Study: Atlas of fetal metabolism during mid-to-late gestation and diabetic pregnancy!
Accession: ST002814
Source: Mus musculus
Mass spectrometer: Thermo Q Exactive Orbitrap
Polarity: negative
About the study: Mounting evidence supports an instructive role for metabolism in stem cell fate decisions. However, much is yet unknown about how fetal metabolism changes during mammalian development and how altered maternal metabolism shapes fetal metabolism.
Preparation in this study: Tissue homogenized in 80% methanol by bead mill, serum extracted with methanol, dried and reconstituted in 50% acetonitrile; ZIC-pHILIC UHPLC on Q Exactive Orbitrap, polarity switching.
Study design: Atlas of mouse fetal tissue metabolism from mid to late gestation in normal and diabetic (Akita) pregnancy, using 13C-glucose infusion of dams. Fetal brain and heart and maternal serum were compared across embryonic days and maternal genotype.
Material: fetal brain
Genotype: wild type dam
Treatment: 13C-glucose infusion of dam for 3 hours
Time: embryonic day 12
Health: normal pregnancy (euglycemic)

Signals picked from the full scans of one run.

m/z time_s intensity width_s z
309.9931 392 3.0e4 26 -
307.0655 392 2.9e4 23 -
260.9789 392 2.8e4 16 -
386.9707 392 2.8e4 23 -
281.0496 392 2.7e4 23 -
355.0501 392 2.3e4 28 -
136.8612 392 2.3e4 26 -
310.9905 392 1.8e4 41 -
215.0312 395 1.9e5 23 1
78.9173 395 1.4e5 29 -
96.9783 395 9.7e4 19 -
132.8662 395 8.9e4 33 -
96.9934 395 7.8e4 13 -
298.0223 395 6.9e4 32 -
333.9935 395 6.3e4 23 -
96.9574 395 6.2e4 16 -
218.9393 395 5.9e4 19 -
282.1182 395 5.7e4 26 -
201.0752 395 5.0e4 20 -
221.0512 395 5.0e4 32 -
96.9709 395 5.0e4 19 -
135.0384 395 4.4e4 23 -
135.0168 395 4.3e4 19 -
179.8403 395 4.2e4 26 -
158.8449 395 4.1e4 19 -
272.9427 395 4.0e4 23 -
270.9449 395 3.7e4 23 -
256.0291 395 3.4e4 16 -
138.8737 395 3.4e4 16 -
220.9361 395 3.2e4 23 -
166.8314 395 3.2e4 16 -
211.0821 395 2.9e4 16 -
108.9003 395 2.7e4 16 -
250.9460 395 2.5e4 13 -
303.0002 395 2.5e4 13 -
169.8324 395 2.5e4 16 -
136.8759 395 2.4e4 13 -
412.9665 395 2.2e4 20 -
289.0682 395 2.1e4 13 -
100.9694 395 1.7e4 13 -
